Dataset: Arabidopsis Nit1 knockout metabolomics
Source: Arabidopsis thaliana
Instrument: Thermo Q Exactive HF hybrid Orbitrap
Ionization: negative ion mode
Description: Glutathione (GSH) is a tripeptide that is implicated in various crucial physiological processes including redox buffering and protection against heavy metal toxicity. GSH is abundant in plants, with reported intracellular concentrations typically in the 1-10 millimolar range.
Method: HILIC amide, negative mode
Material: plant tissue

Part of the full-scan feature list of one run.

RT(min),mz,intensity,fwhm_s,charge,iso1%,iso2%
8.49,147.219,9.3e5,4,-,-,-
8.50,98.024,3.0e6,2,-,-,-
8.50,381.079,2.5e6,2,-,-,-
8.50,436.086,1.0e6,2,-,-,-
8.50,175.059,4.4e5,4,-,-,-
8.51,84.269,1.7e6,3,-,-,-
8.51,84.271,8.6e5,3,-,-,-
8.51,72.008,3.7e6,1,-,-,-
8.51,366.090,3.2e6,3,-,-,-
8.51,187.072,3.0e6,4,-,-,-
8.51,432.150,1.6e6,3,1,16,-
8.51,232.932,4.1e5,6,-,-,-
8.52,115.014,3.6e6,2,-,-,-
8.52,232.979,7.1e5,3,-,-,-
8.52,227.023,4.2e5,3,-,-,-
8.52,231.062,4.0e5,3,-,-,-
8.52,608.206,3.5e5,3,-,-,-
8.54,489.169,4.2e5,3,-,-,-
8.54,90.031,3.3e5,2,-,-,-
8.54,275.041,2.9e6,4,1,13,-
8.54,341.095,2.2e6,3,1,13,-
8.54,373.084,2.1e6,4,-,-,-
8.54,158.020,2.1e6,3,-,-,-
8.54,176.044,1.9e6,3,-,-,-
8.54,421.098,1.8e6,3,-,-,-
8.54,385.122,1.6e6,3,-,-,-
8.54,238.043,1.5e6,4,-,-,-
8.54,291.070,1.3e6,3,-,-,-
8.54,87.775,1.2e6,3,-,-,-
8.54,301.020,1.2e6,3,-,-,-
8.54,101.023,1.1e6,6,-,-,-
8.54,367.074,1.1e6,2,-,-,-
8.54,241.047,9.5e5,6,-,-,-
8.54,71.012,8.4e5,3,-,-,-
8.54,343.995,8.0e5,7,-,-,-
8.54,371.106,6.0e5,2,-,-,-
8.54,87.777,5.9e5,3,-,-,-
8.54,291.036,5.3e5,3,-,-,-
8.54,274.973,5.2e5,3,-,-,-
8.54,363.021,4.9e5,3,-,-,-
8.54,214.986,4.2e5,3,-,-,-
8.54,145.013,3.4e5,4,-,-,-
8.54,345.045,3.3e5,3,-,-,-
8.54,229.937,3.0e5,3,-,-,-
8.55,235.046,3.1e6,4,1,10,-
8.55,319.031,7.1e5,5,-,-,-
8.55,389.058,5.7e5,5,-,-,-
8.55,271.058,5.7e5,3,-,-,-
8.55,383.106,5.1e5,3,-,-,-
8.55,355.111,4.8e5,3,-,-,-
8.55,105.031,4.6e5,3,-,-,-
8.55,361.139,4.4e5,2,-,-,-
8.55,273.025,3.3e5,5,-,-,-
8.56,135.029,3.8e6,2,1,4,-
8.56,221.030,3.4e6,4,1,10,3
8.56,163.024,1.0e6,6,-,-,-
8.56,209.012,1.0e6,5,-,-,-
8.56,234.025,5.8e5,5,-,-,-
8.56,118.997,5.5e5,4,-,-,-
8.56,75.007,5.0e5,5,-,-,-
8.56,233.030,4.6e5,5,-,-,-
8.56,225.004,4.6e5,5,-,-,-
8.56,197.989,4.3e5,2,-,-,-
8.56,204.051,3.8e5,3,-,-,-
8.56,471.166,3.8e5,2,-,-,-
8.56,255.054,3.4e5,4,-,-,-
8.56,165.077,3.4e5,5,-,-,-
8.56,168.990,3.3e5,2,-,-,-
8.56,549.139,3.1e5,3,-,-,-
8.56,353.037,3.0e5,3,-,-,-
8.56,167.034,2.8e5,2,-,-,-
8.56,221.066,4.1e6,5,1,9,-
8.56,265.057,1.3e6,5,1,9,-
8.56,209.030,5.3e5,4,-,-,-
8.56,111.008,5.0e5,5,-,-,-
8.56,411.101,4.1e5,3,-,-,-
8.56,217.083,3.7e5,3,-,-,-
8.56,232.046,3.6e5,3,-,-,-
8.56,455.098,3.5e5,5,-,-,-
8.56,520.165,2.8e5,2,-,-,-
8.57,131.034,4.4e6,2,1,13,19
8.57,331.089,3.2e5,3,-,-,-
8.58,260.025,3.7e5,2,-,-,-
8.58,404.105,3.5e5,5,-,-,-
8.58,133.019,6.7e5,7,-,-,-
8.58,332.084,5.3e5,2,-,-,-
8.59,95.024,2.8e6,1,-,-,-
8.59,182.996,1.4e6,4,-,-,-
8.59,345.057,3.8e5,2,-,-,-
8.59,269.088,3.5e5,2,-,-,-
8.59,295.067,3.3e5,2,-,-,-
8.59,445.143,3.2e5,2,-,-,-
8.60,71.012,1.3e6,4,-,-,-
8.60,148.060,1.2e6,3,-,-,-
8.60,329.083,1.2e6,2,-,-,-
8.60,401.142,1.0e6,2,-,-,-
8.60,132.985,1.0e6,5,-,-,-
8.60,254.982,9.7e5,2,-,-,-
8.60,133.007,9.2e5,8,-,-,-
8.60,210.070,9.0e5,6,-,-,-
